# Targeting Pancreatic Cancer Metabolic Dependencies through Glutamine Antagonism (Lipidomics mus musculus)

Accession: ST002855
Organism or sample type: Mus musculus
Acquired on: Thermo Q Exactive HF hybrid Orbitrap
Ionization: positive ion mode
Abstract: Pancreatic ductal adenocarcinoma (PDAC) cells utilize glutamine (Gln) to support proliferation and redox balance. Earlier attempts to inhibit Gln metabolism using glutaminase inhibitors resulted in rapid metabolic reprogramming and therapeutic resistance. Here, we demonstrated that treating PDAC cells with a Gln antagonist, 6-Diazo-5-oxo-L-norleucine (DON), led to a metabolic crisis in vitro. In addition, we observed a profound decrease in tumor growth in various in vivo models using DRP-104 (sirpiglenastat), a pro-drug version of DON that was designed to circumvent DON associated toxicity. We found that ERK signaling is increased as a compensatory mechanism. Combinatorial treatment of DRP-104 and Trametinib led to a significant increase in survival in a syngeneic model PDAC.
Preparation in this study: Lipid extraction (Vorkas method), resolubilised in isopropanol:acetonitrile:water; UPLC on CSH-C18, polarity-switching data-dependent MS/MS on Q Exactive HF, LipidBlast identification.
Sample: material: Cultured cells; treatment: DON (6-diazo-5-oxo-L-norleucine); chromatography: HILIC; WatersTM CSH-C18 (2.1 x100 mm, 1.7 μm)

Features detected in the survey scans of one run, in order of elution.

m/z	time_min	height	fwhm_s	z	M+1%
1872.483	17.66	1.9e4	5	1	130
1913.509	17.66	1.7e4	7	1	84
837.694	17.66	1.4e4	8	-	-
911.781	17.68	1.4e5	12	1	70
852.744	17.68	1.1e5	5	1	46
893.770	17.68	7.0e4	7	1	57
858.754	17.68	6.1e4	15	-	-
826.728	17.68	5.1e4	5	-	-
867.755	17.68	4.3e4	5	1	60
908.770	17.68	3.1e4	5	-	-
901.725	17.68	2.7e4	8	-	-
817.739	17.68	2.2e4	15	-	-
581.343	17.68	1.6e4	137	-	-
975.813	17.68	1.5e4	5	-	-
954.848	17.68	1.4e4	11	1	74
1494.468	17.70	9.3e4	7	1	132
878.759	17.70	3.8e4	13	1	75
776.712	17.70	2.9e4	15	-	-
919.786	17.70	2.7e4	9	1	73
382.300	17.70	1.5e4	63	-	-
570.457	17.70	1.3e4	100	-	-
393.839	17.72	1.7e4	69	-	-
355.263	17.72	1.5e4	62	-	-
829.301	17.72	1.3e4	12	-	-
468.317	17.72	1.3e4	73	-	-
809.734	17.75	1.8e5	7	1	65
799.678	17.75	1.8e5	7	1	49
864.801	17.75	1.6e5	7	1	64
878.816	17.75	1.2e5	7	1	67
876.801	17.75	4.1e4	8	1	56
852.801	17.75	4.0e4	7	-	-
549.488	17.75	3.7e4	7	-	-
521.456	17.75	2.8e4	5	-	-
841.667	17.75	2.6e4	5	1	54
615.411	17.75	1.6e4	70	-	-
356.152	17.75	1.3e4	112	-	-
916.832	17.77	1.8e5	8	1	60
930.848	17.77	1.4e5	8	1	62
867.683	17.77	2.4e4	9	-	-
1946.501	17.77	2.0e4	6	1	111
777.716	17.77	1.6e4	12	-	-
547.472	17.77	1.5e4	9	-	-
602.980	17.77	1.4e4	48	-	-
884.770	17.79	3.6e4	12	-	-
538.881	17.79	2.5e4	41	-	-
575.503	17.79	2.5e4	7	-	-
928.832	17.79	2.2e4	22	-	-
936.686	17.79	1.6e4	5	-	-
598.939	17.79	1.4e4	51	-	-
828.743	17.81	7.0e4	8	1	66
869.770	17.81	5.4e4	8	1	54
910.785	17.81	2.4e4	8	-	-
537.915	17.81	1.7e4	9	-	-
989.827	17.84	1.9e5	7	1	69
882.811	17.84	9.7e4	5	1	65
1568.487	17.84	9.0e4	5	1	150
877.725	17.84	8.2e4	13	1	70
923.837	17.84	6.6e4	5	1	58
942.848	17.84	5.8e4	11	1	61
908.827	17.84	5.5e4	7	1	91
956.863	17.84	4.5e4	13	1	59
802.728	17.84	4.4e4	11	1	58
903.741	17.84	4.0e4	14	-	-
949.852	17.84	3.9e4	7	-	-
843.754	17.84	2.5e4	12	1	65
808.651	17.84	2.0e4	50	-	-
388.254	17.84	1.9e4	162	-	-
945.801	17.84	1.6e4	11	-	-
868.796	17.86	1.5e5	5	1	63
939.812	17.86	1.4e5	14	1	72
953.756	17.86	5.7e4	5	-	-
927.740	17.86	4.9e4	4	1	63
968.863	17.86	2.3e4	14	1	64
982.879	17.86	2.1e4	10	1	60
934.843	17.86	2.1e4	8	-	-
546.400	17.86	1.8e4	154	-	-
904.774	17.88	1.8e4	12	-	-
1249.848	17.90	8.8e4	4	-	-
822.790	17.90	3.5e4	5	-	-
974.816	17.90	1.7e4	8	-	-
778.728	17.93	1.8e5	12	1	54
752.712	17.93	1.7e5	5	1	52
819.754	17.93	1.4e5	11	1	47
793.739	17.93	1.2e5	7	1	48
782.723	17.93	1.1e5	9	1	52
839.709	17.93	4.5e4	8	1	55
507.477	17.93	3.7e4	9	-	-
865.725	17.93	3.3e4	8	1	55
903.801	17.93	3.3e4	6	-	-
813.694	17.93	2.8e4	8	-	-
848.806	17.93	2.7e4	8	1	83
862.821	17.93	2.5e4	14	-	-
533.492	17.93	2.1e4	9	-	-
481.461	17.93	2.1e4	6	-	-
904.744	17.95	2.4e4	12	-	-
783.683	17.95	2.3e4	9	-	-
874.820	17.95	1.5e4	5	-	-
950.816	17.97	1.2e5	6	1	60
886.785	17.97	9.3e4	9	-	-
845.770	17.97	9.0e4	15	1	47
991.843	17.97	6.3e4	6	1	65
809.699	17.97	1.7e4	11	-	-
955.769	17.97	1.7e4	9	-	-
906.790	17.99	1.7e5	8	1	66
804.743	17.99	1.5e5	15	1	54
965.827	17.99	1.4e5	6	1	64
1643.506	17.99	1.3e5	4	1	126
947.817	17.99	1.1e5	8	1	62
1286.857	17.99	8.8e4	5	1	110
1642.506	17.99	8.2e4	4	-	-
1658.520	17.99	4.0e4	5	-	-
929.756	17.99	3.4e4	6	1	64
911.745	17.99	2.7e4	5	-	-
842.759	17.99	1.8e4	5	-	-
362.899	17.99	1.7e4	37	-	-
420.858	17.99	1.5e4	48	-	-
507.423	17.99	1.5e4	19	-	-
395.836	17.99	1.3e4	9	-	-
895.786	18.01	1.3e5	5	1	57
719.573	18.01	7.7e4	5	-	-
885.730	18.01	6.3e4	5	1	55
950.853	18.01	3.6e4	8	-	-
964.868	18.01	2.9e4	5	-	-
509.492	18.01	1.6e4	6	-	-
627.234	18.01	1.3e4	10	-	-
932.806	18.03	5.2e4	7	1	82
855.653	18.03	2.0e4	75	1	47
888.837	18.03	1.6e4	12	-	-
809.654	18.03	1.3e4	29	-	-
575.502	18.05	4.5e4	6	-	-
559.948	18.05	4.2e4	245	-	-
912.801	18.05	3.5e4	13	-	-
356.335	18.05	1.9e4	77	-	-
906.848	18.09	1.9e5	6	1	61
970.878	18.09	8.9e4	7	1	74
792.744	18.09	8.3e4	9	-	-
880.832	18.09	7.2e4	6	-	-
549.487	18.09	5.8e4	6	-	-
766.728	18.09	4.6e4	6	-	-
895.714	18.09	4.2e4	6	-	-
964.718	18.09	3.3e4	7	-	-
572.361	18.09	1.9e4	219	-	-
801.552	18.09	1.7e4	107	-	-
366.263	18.09	1.6e4	104	-	-
541.320	18.09	1.6e4	68	-	-
686.448	18.09	1.5e4	65	-	-
605.456	18.09	1.4e4	85	-	-
443.304	18.09	1.3e4	15	-	-
550.911	18.11	1.3e5	350	-	-
905.756	18.11	1.2e5	7	1	70
597.936	18.11	6.6e4	20	-	-
887.745	18.11	4.2e4	10	-	-
428.249	18.11	3.6e4	230	-	-
520.436	18.11	3.3e4	107	-	-
501.408	18.11	2.5e4	104	-	-
564.429	18.11	2.4e4	85	-	-
421.322	18.11	2.2e4	111	-	-
590.426	18.11	1.7e4	35	-	-
491.341	18.11	1.6e4	106	-	-
897.801	18.13	1.9e5	7	1	60
1717.524	18.13	1.3e5	5	1	126
910.842	18.13	8.6e4	5	1	73
937.855	18.13	8.4e4	7	-	-
1360.876	18.13	6.9e4	4	-	-
936.858	18.13	5.9e4	5	-	-
952.869	18.13	5.6e4	5	1	53
818.759	18.13	4.9e4	11	-	-
976.830	18.13	4.5e4	5	-	-
861.729	18.13	3.5e4	8	-	-
940.868	18.13	2.9e4	5	-	-
977.883	18.13	2.0e4	5	-	-
914.852	18.13	2.0e4	7	-	-
978.840	18.13	1.8e4	23	-	-
560.949	18.13	1.6e4	122	-	-
395.311	18.13	1.6e4	62	-	-
455.311	18.13	1.5e4	105	-	-
926.816	18.16	1.7e5	13	1	68
830.759	18.16	1.2e5	14	1	66
871.786	18.16	7.8e4	14	1	63
967.843	18.16	7.1e4	13	1	68
894.790	18.16	6.2e4	7	-	-
868.775	18.16	2.5e4	16	-	-
931.772	18.16	2.3e4	12	-	-
835.715	18.16	1.9e4	9	-	-
952.712	18.20	1.3e4	7	-	-
358.243	18.20	1.3e4	129	-	-
929.827	18.22	1.7e5	8	1	67
810.754	18.22	1.4e5	9	1	52
890.853	18.22	1.2e5	8	1	62
850.821	18.22	1.1e5	6	1	59
864.837	18.22	1.0e5	6	1	57
1397.886	18.22	6.1e4	5	1	108
731.644	18.22	6.0e4	5	-	-
867.741	18.22	5.9e4	6	1	57
507.477	18.22	5.8e4	6	-	-
893.749	18.22	4.4e4	55	1	57
515.424	18.22	3.0e4	108	-	-
841.725	18.22	2.8e4	6	-	-
547.472	18.22	2.0e4	5	-	-
897.699	18.22	1.6e4	12	-	-
